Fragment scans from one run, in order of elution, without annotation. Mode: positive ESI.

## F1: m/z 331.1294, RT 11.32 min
83.0883 (7), 101.0237 (4), 174.9757 (54), 181.0742 (6), 227.0305 (6), 231.0528 (32), 249.1164 (2), 252.9668 (3), 271.1207 (2), 275.0611 (100), 275.8127 (2), 285.1360 (4), 295.1790 (4), 301.1092 (3), 303.1519 (5), 312.2291 (6), 313.1781 (29), 314.1648 (2)

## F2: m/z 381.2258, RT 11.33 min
177.0388 (3), 179.0682 (18), 185.0662 (3), 205.0527 (4), 209.0756 (7), 261.1017 (5), 263.1205 (17), 279.1230 (15), 297.1075 (3), 299.1302 (5), 307.1591 (6), 325.1127 (5), 335.1817 (6), 345.1849 (4), 349.2077 (3), 362.1818 (3), 363.1974 (100), 364.1708 (7)

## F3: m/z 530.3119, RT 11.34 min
191.1274 (6), 363.1255 (25), 379.2421 (7), 389.2720 (7), 454.1713 (6), 457.2231 (8), 484.2706 (8), 494.3626 (10), 495.2786 (20), 496.1392 (6), 499.2928 (8), 500.3006 (15), 511.3640 (11), 512.2866 (59), 513.2643 (100), 518.5980 (6), 521.1195 (5), 530.3127 (20)

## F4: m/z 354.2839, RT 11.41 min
103.0596 (100), 175.0721 (76), 175.8707 (2), 337.1558 (43)

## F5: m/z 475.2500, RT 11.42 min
119.0601 (5), 133.0131 (27), 134.0123 (14), 193.0231 (6), 194.0278 (6), 248.0787 (4), 321.1804 (5), 324.0761 (5), 325.0905 (10), 363.1424 (9), 398.1520 (5), 399.1733 (4), 415.2263 (7), 416.2036 (28), 419.2263 (83), 440.2542 (5), 457.2073 (28), 458.2285 (100)

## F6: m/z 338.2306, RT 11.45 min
95.0855 (2), 97.1010 (2), 109.1010 (3), 121.1005 (2), 133.0646 (5), 134.0680 (2), 149.0594 (5), 151.0725 (2), 191.0701 (100), 205.1221 (7), 209.0805 (31), 227.0910 (2), 247.1326 (24), 265.1427 (6), 303.3035 (2), 319.1692 (2), 320.1685 (6), 321.3144 (2)

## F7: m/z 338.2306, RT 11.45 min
191.0376 (6), 209.0323 (53), 247.0675 (5), 263.2359 (1), 265.0662 (100), 281.1463 (1), 282.1326 (2), 291.1554 (1), 292.1581 (2), 303.2307 (3), 310.1650 (1), 319.2148 (5), 320.1908 (9), 321.2168 (11)

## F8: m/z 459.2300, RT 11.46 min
119.0853 (24), 120.0887 (13), 121.0919 (3), 133.0645 (1), 285.1220 (11), 339.2912 (1), 345.2383 (2), 349.2320 (1), 367.1996 (2), 385.2102 (100), 403.2023 (7), 459.2249 (13)

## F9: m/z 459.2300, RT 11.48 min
119.0342 (67), 120.0295 (40), 121.0308 (10), 133.0391 (3), 321.1018 (3), 322.1245 (4), 323.1312 (8), 338.1122 (5), 339.1180 (10), 385.1906 (100), 399.1944 (3), 403.1824 (17), 413.1923 (9), 415.1350 (3), 423.2592 (3), 440.5065 (3), 441.2271 (58), 442.1714 (11)

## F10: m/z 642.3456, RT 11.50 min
283.0560 (5), 463.2904 (4), 505.2583 (4), 523.4136 (3), 541.3202 (2), 551.3264 (3), 563.3441 (5), 582.3233 (2), 586.3513 (2), 589.3403 (63), 596.3142 (2), 606.5329 (4), 607.3494 (100), 612.1461 (3), 624.3718 (17), 625.3305 (28), 630.4190 (17), 631.1862 (2)

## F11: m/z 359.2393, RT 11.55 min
253.1869 (3), 265.1453 (3), 269.2160 (3), 271.1691 (6), 275.1370 (3), 285.0789 (13), 295.2106 (4), 299.1384 (9), 303.1022 (21), 313.1519 (12), 315.1607 (5), 317.2007 (5), 321.2216 (8), 323.2394 (11), 327.0964 (4), 331.2004 (8), 341.1723 (100), 342.1039 (11)

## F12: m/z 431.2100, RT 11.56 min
119.0148 (14), 133.0191 (12), 134.0265 (8), 135.0052 (8), 279.0956 (7), 281.1600 (10), 297.1099 (30), 318.9331 (11), 320.8964 (17), 343.0420 (7), 356.1860 (8), 357.1737 (51), 385.1967 (20), 395.2644 (10), 396.2089 (8), 413.1951 (100), 414.1601 (51), 415.0128 (10)

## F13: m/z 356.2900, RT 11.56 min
91.0575 (7), 92.0613 (3), 103.0752 (100), 104.0785 (46), 105.0788 (17), 108.0439 (3), 119.0711 (3), 127.8378 (3), 135.9102 (3), 163.1320 (4), 176.0952 (3), 197.0066 (3), 269.9813 (4), 285.0096 (21), 286.0090 (52), 298.1552 (3), 338.2178 (9), 350.1363 (3)

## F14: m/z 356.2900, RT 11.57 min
103.0486 (100), 104.0526 (48), 105.0428 (32), 119.1001 (2), 175.0725 (49), 176.0724 (46), 177.0708 (52), 266.1697 (2), 267.0371 (2), 267.9476 (5), 300.1651 (2), 310.2227 (3), 320.2182 (2), 321.2878 (1), 326.0594 (2), 328.2510 (2), 338.2655 (33), 339.2111 (80)

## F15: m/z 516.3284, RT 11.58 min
249.1112 (2), 305.2235 (5), 373.1606 (10), 387.2244 (2), 442.4211 (1), 443.2815 (52), 457.2244 (5), 470.1969 (1), 481.3319 (2), 498.4196 (7), 499.3333 (100), 507.5061 (2)

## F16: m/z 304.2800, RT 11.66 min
106.0623 (13), 118.0362 (2), 120.1124 (2), 121.9987 (3), 138.0276 (15), 198.1478 (4), 199.2337 (1), 248.0806 (10), 256.3196 (3), 257.2359 (4), 258.2857 (3), 260.1103 (2), 262.1253 (3), 268.2004 (2), 276.1369 (3), 285.1513 (6), 286.2396 (100), 287.1869 (24)

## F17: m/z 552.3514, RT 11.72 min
265.1441 (75), 266.1444 (83), 266.9990 (1), 311.1636 (11), 312.1652 (14), 453.3343 (2), 459.1507 (2), 483.3078 (2), 493.2713 (2), 497.2654 (1), 507.2488 (2), 517.2987 (2), 518.3368 (2), 523.3266 (4), 525.2842 (1), 535.3868 (19), 536.3309 (100), 536.9446 (3)

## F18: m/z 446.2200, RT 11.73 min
220.9913 (3), 233.0594 (3), 295.0631 (8), 333.1226 (8), 334.0515 (7), 335.1315 (6), 355.1913 (3), 375.1532 (3), 390.0816 (3), 399.1736 (2), 400.1728 (3), 402.2093 (3), 411.2455 (8), 415.1756 (28), 427.2549 (5), 428.2084 (18), 429.2011 (100), 430.0854 (19)

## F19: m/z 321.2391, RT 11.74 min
133.0213 (3), 161.0594 (4), 195.0907 (3), 221.1226 (17), 233.1434 (4), 247.1254 (3), 251.1394 (100), 261.1528 (3), 263.2240 (2), 265.0996 (6), 275.1564 (4), 277.1535 (2), 279.2078 (4), 285.2084 (4), 291.2327 (11), 293.1240 (6), 303.1960 (63), 304.1435 (2)

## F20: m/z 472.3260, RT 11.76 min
193.1501 (2), 306.1685 (2), 329.1122 (21), 378.1697 (2), 391.2346 (3), 396.2199 (5), 398.2338 (2), 399.2013 (28), 409.2109 (3), 412.2762 (2), 416.2203 (2), 426.1903 (4), 428.1819 (11), 436.2069 (2), 437.2349 (3), 454.2515 (26), 455.2799 (100), 463.5114 (3)

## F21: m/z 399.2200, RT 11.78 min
111.0063 (7), 119.0649 (100), 120.0655 (13), 249.1269 (11), 279.1305 (11), 285.1014 (8), 299.1629 (32), 329.1174 (7), 333.1922 (11), 339.2365 (7), 343.1686 (21), 353.1881 (12), 363.1930 (70), 367.1523 (7), 369.1717 (26), 371.2768 (9), 381.2154 (70), 382.2515 (7)

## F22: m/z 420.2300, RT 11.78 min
135.0804 (2), 220.1429 (8), 233.1508 (2), 234.1347 (5), 234.1584 (3), 246.1220 (3), 267.1561 (6), 293.1714 (5), 297.1214 (4), 301.2131 (10), 302.2197 (3), 349.2337 (4), 359.2191 (6), 373.2339 (100), 374.2414 (9), 376.2339 (17), 383.1945 (8), 384.1980 (11)

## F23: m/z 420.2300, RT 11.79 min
177.0176 (2), 195.0640 (61), 301.1682 (2), 313.0636 (2), 343.0874 (2), 346.2913 (2), 349.2572 (2), 364.1563 (5), 373.2142 (31), 374.2354 (27), 376.1975 (100), 376.8456 (4), 384.2201 (3), 385.2737 (17), 390.1921 (2), 401.2227 (2), 402.2206 (13), 403.1707 (16)

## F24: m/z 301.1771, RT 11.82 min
173.1364 (4), 203.1309 (3), 213.1183 (5), 217.1669 (3), 227.0672 (4), 231.1574 (3), 240.2199 (4), 241.1214 (9), 243.1798 (3), 245.0819 (14), 255.1358 (30), 257.2016 (5), 259.1208 (9), 265.1660 (9), 273.1419 (17), 282.1647 (8), 283.1227 (100), 284.2416 (6)

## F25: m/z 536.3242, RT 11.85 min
97.0647 (4), 115.0753 (100), 119.0857 (3), 133.0641 (3), 149.0448 (13), 157.0855 (3), 167.0575 (4), 184.0731 (6), 189.0943 (7), 259.1674 (2), 281.0511 (18), 299.0615 (31), 344.9763 (7), 359.0291 (5), 415.0362 (10), 460.9531 (6), 461.9478 (3), 520.9178 (37)

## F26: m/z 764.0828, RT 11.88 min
110.9995 (10), 115.0750 (2), 123.0439 (4), 129.0099 (8), 135.0552 (3), 139.0055 (15), 171.0107 (24), 174.9612 (100), 184.0732 (4), 233.0262 (2), 311.0290 (2), 337.1234 (2), 511.0793 (2), 527.0709 (2), 547.0419 (6), 575.0372 (21), 591.0321 (17), 638.9996 (15)

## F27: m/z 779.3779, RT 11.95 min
209.0353 (23), 327.1119 (9), 365.1682 (3), 493.3320 (5), 571.2944 (3), 594.5877 (3), 611.3018 (100), 660.3903 (2), 688.3870 (2), 719.4271 (4), 726.2191 (2), 733.3886 (2), 735.4738 (2), 743.5168 (2), 744.4211 (6), 749.6454 (2), 761.3096 (17), 762.4244 (6)

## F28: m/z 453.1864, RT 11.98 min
210.1860 (5), 215.0313 (4), 227.1201 (4), 243.1379 (4), 259.1573 (3), 319.1530 (9), 359.0848 (4), 379.1998 (9), 383.1706 (5), 393.1715 (5), 397.2202 (4), 407.2324 (6), 417.2566 (8), 418.2191 (4), 434.4294 (8), 435.3175 (100), 436.2601 (12), 453.1843 (15)

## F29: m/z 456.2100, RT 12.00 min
119.0240 (3), 132.9942 (3), 321.1060 (6), 322.0729 (9), 337.1312 (3), 382.2355 (2), 396.2632 (2), 400.2276 (3), 409.2093 (33), 410.2072 (29), 412.1847 (100), 420.2237 (3), 421.2480 (3), 426.2268 (3), 428.2895 (2), 437.3704 (2), 438.2573 (14), 439.2053 (18)

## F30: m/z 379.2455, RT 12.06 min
237.0674 (2), 259.1431 (13), 261.1133 (3), 267.0966 (1), 279.1226 (100), 293.1359 (1), 319.2179 (1), 323.1247 (5), 333.2454 (2), 343.2208 (2), 347.1534 (2), 349.2339 (8), 351.1961 (2), 360.2546 (1), 361.2094 (32), 362.1866 (2)

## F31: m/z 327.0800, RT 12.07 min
221.1253 (10), 223.0622 (8), 250.9793 (14), 253.1267 (38), 257.0713 (17), 267.1336 (5), 270.2101 (10), 271.0984 (50), 281.0980 (82), 282.1507 (10), 283.1179 (16), 285.1766 (5), 291.2025 (44), 294.1712 (6), 299.2253 (11), 308.1792 (18), 309.1619 (100), 310.1279 (10)

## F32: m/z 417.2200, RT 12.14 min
91.0531 (3), 119.0471 (100), 120.0367 (68), 121.0399 (18), 126.9772 (8), 127.9765 (4), 132.9932 (5), 134.1172 (3), 278.0782 (5), 279.0769 (7), 281.1028 (5), 295.1923 (6), 296.1016 (16), 297.0705 (28), 361.2180 (4), 399.1855 (25), 400.2253 (9), 400.9983 (3)

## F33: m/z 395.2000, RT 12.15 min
133.0337 (3), 153.0648 (2), 155.0738 (18), 169.0425 (1), 171.0983 (2), 199.0750 (3), 225.0987 (100), 245.0801 (3), 255.0556 (3), 261.0658 (4), 321.1897 (6), 323.2278 (2), 335.1718 (3), 339.2257 (2), 349.2227 (3), 359.2791 (2), 377.2300 (11), 378.2226 (2)

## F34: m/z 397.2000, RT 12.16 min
91.0798 (2), 111.0572 (3), 119.0417 (100), 132.9987 (18), 151.0785 (2), 187.0938 (2), 199.0300 (2), 225.0833 (2), 227.0545 (3), 229.1274 (4), 247.0993 (17), 261.0876 (2), 263.0905 (16), 277.0782 (6), 341.0781 (2), 351.1559 (4), 361.2017 (4), 379.1944 (19)

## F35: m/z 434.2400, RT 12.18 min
98.9845 (1), 119.0854 (100), 120.0888 (40), 133.0644 (2), 135.0550 (3), 147.0553 (2), 149.0706 (2), 165.0658 (7), 166.0695 (2), 177.0908 (2), 178.0938 (2), 253.1335 (8), 254.1363 (7), 283.1436 (3), 284.1467 (4), 299.1392 (2), 300.1427 (3)

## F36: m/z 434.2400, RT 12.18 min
119.0239 (100), 120.0524 (42), 253.1063 (55), 254.0667 (48), 283.0895 (60), 284.1296 (59), 299.1546 (13), 300.2031 (20), 323.0237 (20), 329.0951 (8), 345.0745 (8), 378.1309 (11), 388.2419 (11), 398.3654 (7), 399.1926 (22), 415.2890 (12), 416.2224 (75), 417.2238 (96)

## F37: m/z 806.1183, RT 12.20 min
122.1376 (6), 184.0724 (10), 185.0592 (11), 233.0260 (32), 244.0858 (7), 560.6643 (5), 568.1363 (23), 573.9412 (5), 632.0955 (51), 708.1167 (6), 708.8519 (4), 708.8881 (4), 725.1311 (17), 789.0912 (100)

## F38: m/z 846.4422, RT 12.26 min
385.7652 (8), 500.1434 (8), 531.3378 (10), 660.6556 (12), 661.6875 (100), 670.9894 (7), 699.4395 (10), 731.5068 (8), 755.4248 (8), 761.5453 (8), 783.4899 (10), 790.4133 (12), 791.3905 (11), 793.4025 (11), 810.6020 (19), 811.4324 (42), 828.2332 (37), 829.4101 (52)

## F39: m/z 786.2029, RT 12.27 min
149.0230 (12), 184.0730 (31), 185.0776 (2), 193.0493 (100), 207.9980 (1), 237.0712 (1), 385.0905 (5), 769.1741 (15)

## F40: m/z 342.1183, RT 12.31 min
97.0004 (13), 98.0290 (35), 115.9877 (15), 133.0168 (100), 151.0327 (69), 178.0101 (14), 193.0535 (18), 202.0827 (12), 219.0600 (6), 235.0633 (20), 248.0455 (43), 265.0983 (11), 266.0601 (29), 285.1280 (6), 296.1972 (6), 323.1631 (41), 324.1549 (33), 325.1531 (7)

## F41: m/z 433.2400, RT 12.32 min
98.9841 (20), 119.0854 (100), 133.0649 (4), 135.8372 (2), 147.0556 (3), 165.0660 (12), 173.0804 (3), 177.0908 (5), 180.1806 (2), 191.1069 (5), 192.1100 (4), 210.9481 (3), 253.1336 (12), 259.1682 (6), 283.1442 (7), 299.1392 (6), 313.2140 (3), 359.2208 (4)

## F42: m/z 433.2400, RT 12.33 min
119.0434 (20), 173.1384 (4), 209.0652 (4), 253.1001 (10), 259.2289 (4), 283.1046 (15), 299.1333 (6), 320.9058 (11), 322.8999 (10), 359.2206 (15), 363.1953 (6), 377.1053 (10), 387.2477 (9), 389.2756 (3), 397.1964 (8), 398.2174 (10), 415.2689 (40), 416.2049 (100)

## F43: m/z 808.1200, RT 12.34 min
184.0733 (24), 185.0589 (13), 197.0720 (7), 233.0259 (21), 234.0339 (7), 235.0186 (6), 298.2770 (5), 545.3895 (5), 568.1290 (13), 570.1277 (19), 589.5753 (5), 632.1008 (12), 633.1019 (8), 634.0974 (46), 683.0692 (7), 710.1278 (10), 727.1308 (22), 791.0919 (100)

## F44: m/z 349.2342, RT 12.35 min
179.0473 (1), 221.1049 (2), 249.1398 (63), 261.1365 (3), 279.1487 (100), 286.2620 (1), 297.1315 (1), 303.1722 (1), 319.2261 (6), 321.2188 (7), 331.2010 (19)

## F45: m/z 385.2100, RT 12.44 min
119.0854 (2), 179.0673 (1), 221.1506 (2), 249.1457 (23), 261.1458 (2), 279.1562 (12), 285.1223 (24), 297.1672 (2), 319.2238 (2), 321.2396 (1), 329.1370 (1), 331.2236 (5), 349.2340 (100), 385.2105 (29)

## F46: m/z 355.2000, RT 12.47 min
167.0676 (1), 179.0676 (4), 215.0442 (8), 221.1508 (43), 233.0551 (1), 249.1459 (48), 267.1563 (3), 285.0097 (3), 285.1228 (8), 291.2293 (5), 319.2239 (100), 337.2154 (1), 355.2005 (21)

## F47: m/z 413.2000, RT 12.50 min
119.0785 (5), 133.0368 (16), 261.1200 (1), 263.0975 (2), 279.0907 (100), 280.1199 (1), 395.1760 (21)

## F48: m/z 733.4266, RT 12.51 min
162.1435 (2), 179.0652 (2), 184.0731 (100), 185.0769 (15), 221.1506 (42), 229.1591 (2), 249.1457 (31), 251.8913 (2), 256.7841 (1), 319.2229 (20), 419.2930 (2), 435.3905 (2), 493.4821 (2), 494.0942 (2), 655.9058 (2), 656.8987 (3), 706.6327 (2), 710.4638 (2)

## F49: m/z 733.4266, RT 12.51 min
183.9905 (15), 185.0369 (3), 221.0611 (21), 249.0668 (15), 291.1812 (1), 319.1793 (100), 319.9095 (2), 697.6020 (1), 698.3566 (3), 703.4332 (2), 715.2742 (4), 716.3640 (7)

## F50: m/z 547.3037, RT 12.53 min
207.9704 (28), 233.1239 (11), 406.3874 (9), 418.0927 (14), 428.2557 (11), 447.2693 (11), 459.2673 (17), 474.2145 (38), 491.2654 (15), 499.1359 (29), 501.3333 (11), 511.2710 (13), 512.2607 (15), 517.2391 (45), 526.9927 (20), 529.2474 (100), 530.2005 (56), 538.5549 (16)

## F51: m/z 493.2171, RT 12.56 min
135.0784 (13), 209.1210 (13), 297.0649 (11), 325.2355 (18), 327.1942 (7), 357.1211 (8), 375.2543 (6), 419.2339 (13), 433.3239 (7), 437.1983 (13), 447.2776 (12), 457.3570 (17), 458.2197 (12), 465.3062 (12), 474.3106 (8), 475.2690 (68), 476.1724 (100), 484.8770 (6)

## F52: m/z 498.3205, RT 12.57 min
102.1248 (15), 228.0558 (8), 272.1528 (8), 273.0616 (8), 313.2326 (13), 357.2195 (22), 364.2045 (11), 421.1451 (100), 422.1332 (58), 435.1750 (9), 441.2192 (9), 442.3384 (8), 452.1710 (13), 462.1904 (16), 463.1717 (13), 480.2220 (100), 481.2758 (48), 489.6978 (13)

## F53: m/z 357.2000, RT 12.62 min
119.0854 (3), 120.0888 (3), 151.0725 (2), 167.0675 (4), 179.0674 (11), 217.0410 (7), 221.1507 (100), 222.1543 (7), 249.1457 (57), 250.1490 (4), 251.1508 (2), 267.1561 (3), 287.1193 (4), 291.2290 (6), 319.2236 (67), 320.2268 (6), 321.2299 (4), 357.1998 (5)

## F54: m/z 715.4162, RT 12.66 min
221.0808 (16), 249.0750 (10), 319.1970 (100), 441.2952 (1), 455.2371 (1), 617.5977 (1), 621.1003 (3), 641.2665 (1), 651.8685 (2), 655.3519 (1), 659.2701 (4), 669.3613 (2), 679.6597 (2), 680.4230 (11), 685.3741 (4), 687.3171 (1), 697.3012 (15), 698.3453 (50)

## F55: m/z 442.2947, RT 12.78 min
369.1627 (9), 371.2012 (17), 372.3036 (11), 382.1918 (19), 386.1556 (11), 396.2637 (12), 397.2569 (7), 398.1977 (8), 403.2656 (12), 404.3217 (15), 406.2513 (7), 407.2375 (16), 410.1608 (14), 414.2138 (7), 420.9063 (29), 423.2862 (9), 424.2547 (70), 425.2083 (100)

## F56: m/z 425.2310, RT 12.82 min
91.0559 (3), 119.0487 (100), 133.0291 (13), 141.0358 (7), 151.0296 (6), 161.0900 (11), 171.0773 (4), 187.0674 (8), 215.0455 (22), 233.0872 (6), 275.1213 (20), 277.0796 (3), 291.1394 (20), 365.1929 (4), 383.1744 (3), 390.3192 (4), 407.2267 (5), 408.3472 (11)

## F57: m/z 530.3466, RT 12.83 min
135.0711 (7), 249.1432 (5), 259.1626 (6), 309.2262 (12), 419.2267 (6), 425.2480 (15), 456.3347 (5), 470.3334 (5), 474.2885 (7), 475.2188 (6), 483.3012 (6), 484.3380 (15), 495.3308 (28), 499.2956 (14), 500.4938 (34), 512.3206 (88), 513.2844 (100), 514.2253 (5)

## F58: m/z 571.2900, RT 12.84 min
134.9988 (56), 136.0217 (32), 173.0583 (9), 174.0428 (8), 265.0937 (15), 266.0800 (22), 267.0944 (13), 284.0949 (11), 285.1044 (59), 286.1076 (84), 287.1154 (57), 325.1465 (48), 326.1620 (91), 327.1527 (100), 328.1609 (42), 329.1883 (31), 459.2475 (13), 553.2609 (9)

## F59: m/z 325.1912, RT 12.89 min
107.1002 (1), 135.0574 (43), 173.0778 (6), 191.1155 (1), 213.0624 (1), 251.1352 (1), 265.1763 (1), 269.1356 (100), 270.2867 (1), 279.1613 (2), 281.1702 (2), 283.1876 (2), 289.2238 (1), 293.1437 (3), 297.1911 (2), 306.2675 (2), 307.2011 (19)

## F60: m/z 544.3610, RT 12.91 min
243.1522 (3), 285.0956 (9), 403.2330 (14), 471.2742 (11), 484.3464 (5), 495.3155 (4), 496.3173 (42), 497.3383 (3), 498.3568 (4), 501.2868 (6), 508.2509 (5), 509.3213 (9), 513.3481 (6), 514.3394 (77), 526.2800 (100), 527.3040 (68), 528.0851 (4), 535.5925 (9)

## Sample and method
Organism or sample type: Homo sapiens
MS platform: LTQ Orbitrap Velos
Preparation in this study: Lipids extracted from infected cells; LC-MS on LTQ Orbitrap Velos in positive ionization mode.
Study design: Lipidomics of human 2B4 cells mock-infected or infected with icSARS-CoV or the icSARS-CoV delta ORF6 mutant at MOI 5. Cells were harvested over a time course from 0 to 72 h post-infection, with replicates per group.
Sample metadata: material: cells; dose: MOI 5; method: lipidomics, positive ionization, LTQ Orbitrap Velos; time: 60 h post-infection; strain: 2B4; treatment: icSARS-CoV infection
Data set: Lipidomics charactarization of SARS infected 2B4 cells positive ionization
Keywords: proteomics
